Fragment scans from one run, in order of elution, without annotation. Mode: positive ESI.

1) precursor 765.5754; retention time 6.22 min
{239.2368, 2}
{313.2741, 4}
{314.2782, 3}
{354.2794, 2}
{355.2830, 3}
{385.2739, 2}
{386.2788, 3}
{579.5334, 2}
{580.5379, 20}
{622.5211, 5}
{623.5032, 50}
{624.5062, 100}
{625.5512, 6}
{625.9481, 8}
{626.1453, 8}
{626.3344, 7}
{626.5209, 5}
{762.5952, 2}
{763.0879, 4}

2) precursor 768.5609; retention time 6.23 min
{313.2740, 2}
{580.5359, 5}
{599.5020, 6}
{623.5009, 12}
{624.5069, 100}
{625.5099, 9}
{626.5114, 6}
{627.5156, 24}
{765.5259, 2}

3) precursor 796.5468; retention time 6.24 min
{184.0735, 16}
{338.3049, 6}
{361.2738, 24}
{611.5387, 3}
{623.5010, 20}
{624.5125, 3}
{625.5079, 2}
{627.5193, 4}
{720.5560, 12}
{768.5389, 9}
{778.5184, 5}
{778.5955, 100}
{796.5552, 72}

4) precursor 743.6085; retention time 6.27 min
{184.0737, 8}
{313.2742, 21}
{599.5048, 100}
{600.5070, 4}
{601.5033, 3}
{602.5141, 16}
{740.5265, 11}
{743.6024, 16}

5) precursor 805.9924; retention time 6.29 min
{184.0733, 13}
{339.2889, 3}
{649.5197, 100}
{790.5591, 4}

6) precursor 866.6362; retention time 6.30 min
{184.0733, 19}
{681.5741, 2}
{725.5490, 7}
{808.5851, 100}
{820.5856, 51}
{866.6339, 31}

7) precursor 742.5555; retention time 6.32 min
{184.0740, 7}
{313.2745, 4}
{314.2777, 5}
{315.2801, 3}
{575.5059, 22}
{599.5032, 10}
{600.5082, 14}
{601.5107, 100}
{716.5589, 22}

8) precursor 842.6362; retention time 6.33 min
{184.0731, 11}
{579.5362, 18}
{655.5652, 3}
{656.5689, 4}
{657.5733, 24}
{701.5427, 5}
{784.5848, 100}

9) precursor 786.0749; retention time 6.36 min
{124.9996, 3}
{184.0729, 100}
{185.0760, 19}
{186.0771, 4}
{581.5408, 19}
{710.5109, 3}
{784.0832, 2}

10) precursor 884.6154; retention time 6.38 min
{184.0731, 32}
{699.5365, 4}
{784.5845, 4}
{834.6015, 100}
{884.6167, 85}

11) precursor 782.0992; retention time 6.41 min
{125.0003, 4}
{184.0740, 100}
{713.5983, 4}
{731.6099, 19}

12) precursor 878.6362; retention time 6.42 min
{184.0726, 24}
{731.6140, 2}
{782.5665, 100}
{820.5881, 9}

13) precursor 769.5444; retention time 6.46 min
{184.0734, 25}
{185.0774, 2}
{339.2892, 15}
{579.5334, 2}
{580.5384, 21}
{625.5204, 100}
{626.5255, 5}
{627.5284, 4}
{628.5288, 23}
{766.5665, 79}

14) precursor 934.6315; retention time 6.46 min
{184.0731, 19}
{339.2917, 1}
{579.5308, 1}
{580.5398, 11}
{625.5195, 11}
{626.5239, 3}
{627.5271, 2}
{628.5317, 12}
{766.5641, 12}
{769.5798, 41}
{931.6548, 1}
{934.6333, 100}

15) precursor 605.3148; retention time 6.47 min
{117.0099, 16}
{347.1856, 5}
{403.2479, 2}
{575.3131, 30}
{605.3146, 100}

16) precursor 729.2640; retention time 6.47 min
{184.0774, 4}
{347.1699, 2}
{575.3065, 37}
{605.3151, 100}
{605.5565, 15}

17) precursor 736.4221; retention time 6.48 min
{124.9999, 5}
{184.0731, 100}
{185.0756, 41}
{186.0773, 23}
{498.3452, 2}
{732.6136, 12}
{734.2319, 9}

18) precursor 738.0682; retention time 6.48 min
{125.0006, 4}
{184.0735, 100}
{185.0765, 37}
{186.0784, 21}

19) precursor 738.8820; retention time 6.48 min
{125.0000, 2}
{184.0734, 95}
{185.0766, 42}
{186.0777, 40}
{187.0815, 8}
{479.3302, 2}
{735.5765, 2}
{736.2263, 2}
{736.5823, 100}

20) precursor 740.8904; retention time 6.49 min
{184.0738, 16}
{185.0764, 10}
{186.0765, 10}
{187.0791, 4}
{736.5803, 25}
{737.5817, 33}
{738.5865, 100}

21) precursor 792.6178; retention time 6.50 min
{184.0736, 28}
{573.4824, 3}
{607.5572, 3}
{651.5340, 27}
{697.4768, 5}
{734.5719, 100}
{742.5687, 2}
{756.5557, 25}
{772.5837, 17}

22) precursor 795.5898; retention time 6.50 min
{184.0730, 35}
{579.5353, 53}
{606.5500, 2}
{607.5576, 3}
{651.5340, 33}
{734.5724, 100}
{737.5862, 5}
{756.5545, 6}
{772.5399, 2}
{772.5868, 4}
{778.5602, 8}
{792.5878, 77}
{795.5811, 17}

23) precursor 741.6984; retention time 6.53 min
{184.0743, 32}
{311.2596, 9}
{364.2587, 3}
{530.5335, 8}
{533.4844, 3}
{548.5406, 26}
{563.5043, 8}
{600.5077, 12}
{674.5149, 28}
{689.5597, 21}
{704.5635, 100}

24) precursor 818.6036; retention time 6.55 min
{184.0739, 17}
{637.5217, 25}
{677.5497, 2}
{760.5875, 100}
{778.5417, 20}

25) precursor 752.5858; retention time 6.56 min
{354.2795, 2}
{386.2778, 3}
{387.2827, 2}
{609.5249, 100}
{610.5267, 6}
{611.5308, 48}
{750.5433, 45}

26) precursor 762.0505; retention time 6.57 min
{86.0977, 3}
{125.0003, 7}
{184.0734, 100}
{185.0762, 30}
{186.0774, 3}
{757.6237, 12}
{759.1647, 4}

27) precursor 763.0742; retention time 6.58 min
{125.0004, 4}
{184.0737, 100}
{185.0765, 29}
{186.0779, 12}
{760.1599, 2}

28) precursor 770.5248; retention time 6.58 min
{184.0729, 30}
{185.0756, 8}
{186.0776, 4}
{629.5352, 4}
{760.5862, 2}
{761.5878, 6}
{762.5930, 100}
{763.5938, 42}
{770.5186, 3}

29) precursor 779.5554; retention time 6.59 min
{292.2997, 3}
{385.2741, 63}
{390.2769, 26}
{478.3275, 2}
{504.3480, 2}
{508.2851, 3}
{633.5234, 17}
{638.5227, 5}
{756.5304, 3}
{774.5436, 100}
{779.5564, 6}

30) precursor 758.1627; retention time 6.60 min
{124.9980, 3}
{184.0734, 100}
{185.0771, 11}

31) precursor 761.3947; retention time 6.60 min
{86.0975, 4}
{124.9998, 8}
{184.0730, 100}
{184.8565, 7}
{184.9635, 4}
{185.0749, 34}
{496.3400, 3}
{497.3438, 4}
{578.5202, 3}
{759.1636, 19}

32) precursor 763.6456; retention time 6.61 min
{125.0001, 3}
{184.0736, 100}
{185.0764, 36}
{186.0778, 20}
{187.0819, 3}
{761.1624, 5}
{761.5926, 33}

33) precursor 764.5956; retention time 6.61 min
{184.0737, 27}
{185.0767, 12}
{186.0782, 11}
{187.0809, 2}
{579.5365, 8}
{623.5062, 5}
{762.1564, 1}
{764.5967, 100}

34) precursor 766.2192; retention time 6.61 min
{184.0737, 13}
{185.0772, 6}
{186.0777, 7}
{579.5359, 11}
{623.5071, 6}
{625.5187, 17}
{763.5926, 33}
{764.5171, 3}
{764.5997, 100}

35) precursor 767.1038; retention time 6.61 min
{184.0728, 5}
{341.3041, 4}
{579.5365, 8}
{623.5037, 6}
{625.5174, 42}
{626.5220, 6}
{763.5878, 32}
{764.5952, 100}

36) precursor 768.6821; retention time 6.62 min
{184.0725, 38}
{323.2974, 2}
{526.2945, 2}
{579.5383, 8}
{623.5013, 3}
{625.5187, 27}
{626.5224, 11}
{627.5342, 100}
{760.5851, 12}
{763.5900, 21}
{764.5949, 68}
{766.5422, 28}

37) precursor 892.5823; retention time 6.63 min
{184.0733, 27}
{751.5693, 3}
{834.6018, 100}

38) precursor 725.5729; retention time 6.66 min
{129.0537, 3}
{203.1792, 6}
{204.1820, 3}
{266.2840, 5}
{267.2874, 4}
{269.2260, 4}
{270.2289, 4}
{279.2682, 5}
{280.2713, 4}
{337.2746, 5}
{361.2737, 83}
{362.2774, 100}
{364.2611, 61}
{365.2646, 47}
{438.2975, 3}
{439.3000, 3}
{484.2815, 7}
{485.2853, 11}
{559.5060, 3}
{583.5076, 4}
{584.5114, 59}
{700.5275, 12}
{707.5178, 9}
{723.2177, 4}

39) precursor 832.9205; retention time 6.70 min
{184.0737, 19}
{385.2772, 3}
{613.5475, 3}
{649.5195, 4}
{657.5345, 2}
{733.6141, 6}
{739.4686, 2}
{748.5817, 100}
{755.4928, 2}
{773.5086, 4}
{798.5936, 92}
{808.5842, 4}
{809.5956, 3}

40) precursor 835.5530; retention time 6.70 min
{86.0977, 3}
{124.9999, 7}
{184.0729, 100}
{184.8562, 5}
{184.9613, 5}
{185.0749, 32}
{524.3710, 3}
{525.3738, 4}
{551.3315, 3}
{652.5352, 3}
{798.5749, 2}
{832.5862, 2}
{832.9411, 23}

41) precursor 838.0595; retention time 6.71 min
{184.0736, 100}
{185.0763, 32}
{186.0781, 21}
{651.5358, 3}
{652.5361, 20}
{653.5464, 14}
{834.9400, 4}

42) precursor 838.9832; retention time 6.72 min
{124.9987, 3}
{184.0732, 100}
{185.0765, 35}
{186.0787, 25}
{187.0805, 5}
{652.5434, 20}
{653.5455, 44}
{654.5551, 7}
{751.5643, 3}
{834.9567, 4}

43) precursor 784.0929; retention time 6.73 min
{184.0727, 5}
{361.2729, 2}
{387.2888, 32}
{390.2755, 15}
{609.5219, 3}
{635.5399, 57}
{750.5482, 11}
{776.5613, 100}

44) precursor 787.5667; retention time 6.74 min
{125.0000, 5}
{184.0731, 100}
{185.0756, 35}
{523.3574, 2}
{635.5416, 3}
{776.5646, 5}
{784.5750, 2}
{785.0971, 13}

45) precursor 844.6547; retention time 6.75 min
{184.0735, 18}
{657.5751, 14}
{701.5490, 6}
{703.5657, 5}
{786.6008, 100}
{787.6041, 37}
{842.5763, 18}
{844.6503, 25}

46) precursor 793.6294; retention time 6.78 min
{267.2681, 3}
{341.3048, 7}
{342.3086, 5}
{354.2793, 4}
{355.2827, 4}
{385.2743, 3}
{386.2771, 4}
{650.4627, 6}
{651.5323, 73}
{652.5347, 100}
{652.6018, 2}
{653.6113, 13}
{653.8281, 2}
{654.0104, 13}
{654.2249, 8}
{654.3994, 25}
{654.5953, 9}
{791.0281, 5}

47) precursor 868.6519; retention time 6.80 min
{184.0731, 12}
{651.5311, 4}
{727.5632, 4}
{810.5987, 100}
{820.5980, 6}
{868.6486, 19}

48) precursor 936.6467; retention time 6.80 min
{184.0728, 19}
{727.5682, 4}
{810.6009, 100}
{868.6527, 19}
{936.6465, 79}

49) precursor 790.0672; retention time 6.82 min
{184.0736, 36}
{185.0769, 3}
{186.0792, 3}
{387.2887, 4}
{388.2943, 4}
{605.5505, 17}
{636.5457, 8}
{649.5207, 3}
{651.5331, 96}
{719.5804, 19}
{777.5592, 23}
{777.6434, 100}

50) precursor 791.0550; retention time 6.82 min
{184.0745, 19}
{185.0760, 5}
{186.0788, 5}
{387.2934, 3}
{605.5499, 47}
{606.5531, 5}
{636.5585, 6}
{649.5236, 13}
{650.5238, 4}
{651.5355, 100}
{719.5796, 19}
{777.5670, 29}
{777.6457, 88}

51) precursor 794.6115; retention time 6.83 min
{342.3091, 3}
{651.5330, 34}
{652.5374, 50}
{653.5396, 100}
{655.2136, 6}
{792.0278, 3}

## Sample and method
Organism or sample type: Mus musculus
This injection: material: retinal tissue; time: 1 year old; genotype: Abca1/Abcg1 double knockout, cone specific
Study: Metabolomics Workbench ST000682 - GNPS - Retinal tissue knockout to study efflux of cholesterol (AGCA1/G1 double KO - TY and LysM cre) - part II
Keywords: Metabolomics Workbench, ST000682, MS analysis
